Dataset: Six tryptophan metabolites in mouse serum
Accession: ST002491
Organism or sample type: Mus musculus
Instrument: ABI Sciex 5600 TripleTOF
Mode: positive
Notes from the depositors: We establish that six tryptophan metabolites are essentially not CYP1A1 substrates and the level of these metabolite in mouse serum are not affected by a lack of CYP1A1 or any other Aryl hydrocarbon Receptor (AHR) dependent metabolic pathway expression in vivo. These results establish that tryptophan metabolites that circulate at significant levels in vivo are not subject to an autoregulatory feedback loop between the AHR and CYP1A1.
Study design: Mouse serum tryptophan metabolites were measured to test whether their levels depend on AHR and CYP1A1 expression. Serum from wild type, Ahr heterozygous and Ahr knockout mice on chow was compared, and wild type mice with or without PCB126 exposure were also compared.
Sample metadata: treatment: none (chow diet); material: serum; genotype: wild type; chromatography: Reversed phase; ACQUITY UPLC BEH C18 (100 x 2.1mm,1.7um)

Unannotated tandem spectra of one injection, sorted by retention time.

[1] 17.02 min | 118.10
(58.0649, 999);(59.0729, 315);(59.9324, 165);(76.9342, 144);(72.9370, 119);(61.9290, 71)

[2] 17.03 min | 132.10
(62.9290, 999);(103.9549, 491);(90.9039, 211);(73.9382, 136);(72.9339, 81)

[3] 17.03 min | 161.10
(161.1026, 999);(146.0867, 313);(91.0567, 309);(128.0628, 293);(133.0634, 224);(91.9404, 62)

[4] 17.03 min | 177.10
(149.0199, 999);(135.9266, 962);(94.8988, 662);(131.0884, 611);(121.1012, 313);(96.9616, 280);(133.0732, 246);(91.0529, 238);(121.0259, 235);(59.9296, 220);(77.0415, 187);(159.0363, 180);(94.9099, 139);(93.0325, 137);(79.0536, 127)

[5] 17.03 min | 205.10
(123.0785, 999);(149.0210, 183);(97.1020, 118)

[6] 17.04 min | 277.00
(119.0518, 999);(199.0106, 645)

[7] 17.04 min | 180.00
(162.1290, 999)

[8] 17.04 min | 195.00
(167.0690, 999);(95.0483, 871);(149.0573, 534);(121.0266, 511);(77.0387, 361);(163.0760, 340);(93.0304, 332);(65.0371, 151);(123.0781, 131);(121.0632, 130);(135.1156, 92);(51.0243, 84);(123.1001, 66);(67.0553, 48)

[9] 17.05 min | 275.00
(145.0980, 999)

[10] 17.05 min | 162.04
(73.0285, 999);(116.0722, 576);(146.0975, 87);(70.0683, 80);(99.9703, 48)

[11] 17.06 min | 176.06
(160.1063, 999);(160.1197, 500)

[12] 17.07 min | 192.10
(119.9509, 999);(100.9553, 719);(160.9737, 686);(159.9697, 598);(118.9419, 442);(150.9695, 374);(130.9480, 309);(59.9308, 261);(105.9503, 209);(128.9623, 153);(129.9524, 77);(74.9522, 59)

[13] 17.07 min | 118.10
(58.0641, 999);(59.0729, 420);(59.9290, 169);(72.9371, 157);(76.9333, 136);(61.9253, 89);(71.9250, 41)

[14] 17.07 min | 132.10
(62.9285, 999);(103.9547, 411);(90.9004, 153);(61.9271, 73)

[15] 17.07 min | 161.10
(146.0832, 999);(91.0543, 920);(119.0858, 752);(90.0548, 654);(105.0716, 424);(128.0566, 312)

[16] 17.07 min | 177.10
(149.0245, 999);(135.9268, 687);(94.8992, 670);(129.0681, 266);(65.0395, 226);(159.0788, 177);(93.0360, 45)

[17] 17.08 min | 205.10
(123.0771, 999);(159.0827, 649);(91.0528, 491);(149.0197, 471);(145.0973, 310)

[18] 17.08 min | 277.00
(235.1773, 999)

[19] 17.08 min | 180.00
(77.0410, 999)

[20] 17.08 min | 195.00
(167.0698, 999);(95.0484, 689);(121.0278, 505);(77.0377, 352);(149.0568, 239);(93.0347, 109);(89.0589, 59);(123.0759, 56);(65.0401, 51);(167.1086, 49);(149.1697, 46);(149.0684, 46)

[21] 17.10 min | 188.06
(59.9277, 999)

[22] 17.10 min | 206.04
(73.0296, 999)

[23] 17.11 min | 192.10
(119.9490, 999);(150.9670, 924);(59.9297, 776);(133.0612, 462);(160.9890, 381);(159.9804, 380);(159.9653, 254)

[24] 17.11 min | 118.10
(58.0647, 999);(59.0729, 245);(76.9322, 153);(72.9324, 108);(98.9609, 78);(55.9329, 53);(61.9259, 37);(59.9310, 37)

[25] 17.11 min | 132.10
(62.9286, 999);(103.9529, 428);(90.9034, 248);(63.9360, 83);(72.9307, 44);(77.0357, 34)

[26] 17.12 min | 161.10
(91.0536, 999);(133.1038, 419);(105.0698, 401);(119.0839, 274);(133.0579, 258);(81.0669, 101)

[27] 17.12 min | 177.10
(135.9264, 999);(149.0258, 873);(94.8968, 355);(117.0722, 332);(65.0367, 232);(131.0885, 176);(121.0299, 169);(115.0524, 165);(59.9297, 148);(129.0673, 131);(105.0745, 118);(91.0531, 110);(67.0527, 94);(59.0495, 88)

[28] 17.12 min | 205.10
(145.0990, 999);(123.0769, 859);(149.0241, 810);(187.1128, 756);(117.0714, 479);(163.0715, 424);(131.0805, 253);(57.0673, 251);(117.9532, 240);(141.0696, 131)

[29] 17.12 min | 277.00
(199.0695, 999)

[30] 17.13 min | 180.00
(108.0785, 999);(134.0938, 557)

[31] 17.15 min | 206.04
(91.0529, 999);(142.0740, 936);(73.0249, 895)

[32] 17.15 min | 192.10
(159.9734, 999);(132.0918, 908);(59.9288, 408);(150.9699, 323);(117.0712, 285)

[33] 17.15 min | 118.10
(58.0648, 999);(59.0733, 344);(76.9340, 245);(59.9301, 76);(61.9307, 52);(58.9482, 50);(72.9384, 42)

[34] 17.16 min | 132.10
(62.9284, 999);(103.9564, 393);(90.9057, 99);(72.9381, 98);(61.9285, 73)

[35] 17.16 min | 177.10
(135.9246, 999);(91.0520, 554);(79.0553, 352);(94.8979, 342);(81.0683, 297);(93.0376, 254);(121.1021, 193);(149.0296, 188);(93.0678, 170);(59.0498, 152);(121.0634, 145);(94.9098, 128);(67.0483, 108);(59.9301, 102);(131.0822, 101);(57.9331, 100);(117.0674, 95);(98.9611, 87);(159.0873, 55);(131.0903, 50);(65.0374, 35)

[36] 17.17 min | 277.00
(235.1774, 999);(183.0361, 661)

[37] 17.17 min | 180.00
(73.0268, 999);(136.0865, 454)

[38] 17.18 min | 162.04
(73.0277, 999);(116.0721, 314);(144.0627, 220);(70.0674, 154);(98.9581, 91);(58.9405, 88);(116.0592, 74);(91.0500, 44)

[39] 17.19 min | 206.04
(188.1055, 999);(129.0688, 994);(118.0743, 633);(142.0688, 521);(91.0561, 417);(124.0817, 325);(73.0259, 249);(121.0633, 160)

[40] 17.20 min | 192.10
(119.9557, 999);(105.0687, 351);(150.9637, 280);(119.0495, 124)
